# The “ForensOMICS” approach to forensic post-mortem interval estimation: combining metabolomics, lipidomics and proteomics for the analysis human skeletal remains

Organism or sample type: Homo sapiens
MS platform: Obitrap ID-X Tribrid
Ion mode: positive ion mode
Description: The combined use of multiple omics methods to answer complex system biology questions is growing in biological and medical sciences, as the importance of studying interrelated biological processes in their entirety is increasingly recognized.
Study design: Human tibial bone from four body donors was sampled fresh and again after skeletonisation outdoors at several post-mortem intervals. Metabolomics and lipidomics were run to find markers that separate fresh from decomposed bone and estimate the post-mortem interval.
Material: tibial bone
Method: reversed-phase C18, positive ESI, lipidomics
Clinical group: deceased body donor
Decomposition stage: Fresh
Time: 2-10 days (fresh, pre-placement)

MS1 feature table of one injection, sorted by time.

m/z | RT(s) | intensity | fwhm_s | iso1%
1168.8519 | 12 | 1.0e6 | 10 | -
1096.7941 | 12 | 7.7e5 | 4 | -
1141.8242 | 12 | 5.6e5 | 4 | -
491.3757 | 17 | 1.5e6 | 59 | 11
858.6035 | 17 | 1.3e6 | 3 | -
948.7208 | 17 | 1.1e6 | 10 | -
924.1415 | 17 | 1.0e6 | 2 | -
964.7158 | 17 | 9.5e5 | 3 | 45
665.9230 | 17 | 9.5e5 | 2 | -
865.5976 | 17 | 9.3e5 | 3 | -
1036.7732 | 17 | 9.2e5 | 3 | 77
1124.8255 | 17 | 9.2e5 | 3 | -
822.5745 | 17 | 9.1e5 | 3 | -
788.6110 | 17 | 9.0e5 | 3 | -
713.0113 | 17 | 8.7e5 | 3 | -
709.4471 | 17 | 8.3e5 | 3 | -
643.4077 | 17 | 8.2e5 | 7 | -
945.6531 | 17 | 7.8e5 | 2 | 85
993.7503 | 17 | 7.3e5 | 2 | -
1140.8201 | 17 | 6.6e5 | 3 | -
687.9356 | 17 | 6.3e5 | 3 | -
717.5236 | 17 | 6.2e5 | 3 | -
514.3920 | 17 | 6.0e5 | 3 | -
968.1672 | 17 | 5.4e5 | 2 | -
680.8076 | 17 | 5.3e5 | 2 | -
452.3598 | 17 | 5.3e5 | 13 | -
1096.7947 | 29 | 9.0e5 | 2 | -
524.7100 | 31 | 8.7e5 | 8 | -
757.0367 | 31 | 7.3e5 | 4 | -
607.7653 | 31 | 7.2e5 | 3 | -
646.9722 | 31 | 6.7e5 | 3 | -
651.4571 | 31 | 6.6e5 | 23 | -
836.5903 | 40 | 1.8e6 | 2 | -
858.6036 | 40 | 1.5e6 | 2 | -
422.3858 | 40 | 1.2e6 | 3 | -
378.3595 | 40 | 1.1e6 | 7 | -
946.1551 | 40 | 1.0e6 | 2 | -
659.5149 | 40 | 1.0e6 | 2 | 21
717.5240 | 40 | 9.2e5 | 2 | -
844.5883 | 40 | 8.9e5 | 2 | -
510.4378 | 40 | 8.2e5 | 7 | -
666.1330 | 40 | 8.0e5 | 2 | -
761.5497 | 40 | 7.7e5 | 2 | 76
753.9744 | 40 | 7.5e5 | 2 | -
612.4280 | 40 | 7.4e5 | 10 | -
815.0791 | 40 | 7.4e5 | 7 | -
924.6431 | 40 | 6.5e5 | 2 | -
833.6399 | 40 | 6.2e5 | 2 | -
585.4439 | 40 | 6.2e5 | 2 | -
932.1396 | 40 | 6.0e5 | 3 | -
968.1684 | 40 | 6.0e5 | 2 | 67
627.1035 | 40 | 6.0e5 | 3 | 117
783.5635 | 40 | 6.0e5 | 8 | 114
651.4858 | 40 | 6.0e5 | 2 | -
683.9742 | 40 | 5.9e5 | 2 | -
601.4722 | 40 | 5.7e5 | 7 | -
806.0787 | 40 | 5.5e5 | 5 | -
554.4640 | 40 | 5.4e5 | 2 | -
1096.7945 | 42 | 1.0e6 | 5 | -
673.4974 | 42 | 8.7e5 | 5 | -
1185.8500 | 42 | 5.6e5 | 5 | -
778.5489 | 44 | 1.3e6 | 7 | -
902.6302 | 44 | 8.1e5 | 4 | -
1053.7717 | 44 | 6.7e5 | 5 | -
740.0398 | 44 | 6.1e5 | 3 | -
510.0347 | 49 | 7.1e5 | 11 | -
819.5120 | 49 | 6.3e5 | 9 | -
621.7716 | 53 | 1.2e6 | 13 | -
772.6160 | 53 | 1.0e6 | 9 | -
491.8774 | 53 | 7.7e5 | 20 | -
523.0024 | 53 | 7.7e5 | 3 | -
651.1228 | 53 | 6.9e5 | 8 | -
666.1329 | 53 | 6.0e5 | 8 | -
554.4639 | 53 | 5.5e5 | 7 | -
478.9765 | 53 | 5.4e5 | 2 | 60
483.8799 | 53 | 5.4e5 | 34 | -
784.0656 | 53 | 5.3e5 | 4 | -
690.9978 | 54 | 6.4e5 | 9 | -
668.4836 | 54 | 2.4e6 | 11 | -
821.5718 | 54 | 2.3e6 | 8 | 106
712.5098 | 54 | 2.2e6 | 12 | -
948.7208 | 54 | 2.1e6 | 8 | 39
505.3914 | 54 | 2.1e6 | 33 | 66
556.4431 | 54 | 2.1e6 | 12 | 33
1036.7729 | 54 | 2.1e6 | 5 | 59
904.6938 | 54 | 2.0e6 | 6 | 72
746.5642 | 54 | 2.0e6 | 9 | -
644.4957 | 54 | 2.0e6 | 5 | 23
594.4465 | 54 | 2.0e6 | 9 | -
843.5845 | 54 | 1.9e6 | 7 | 83
860.6678 | 54 | 1.8e6 | 8 | 43
749.0398 | 54 | 1.8e6 | 5 | -
1124.8255 | 54 | 1.8e6 | 5 | 62
992.7471 | 54 | 1.7e6 | 9 | 69
901.6265 | 54 | 1.7e6 | 9 | 105
578.0798 | 54 | 1.7e6 | 18 | 64
1080.7993 | 54 | 1.6e6 | 9 | 73
1168.8513 | 54 | 1.6e6 | 5 | 56
592.4209 | 54 | 1.6e6 | 12 | -
876.6627 | 54 | 1.5e6 | 9 | 52
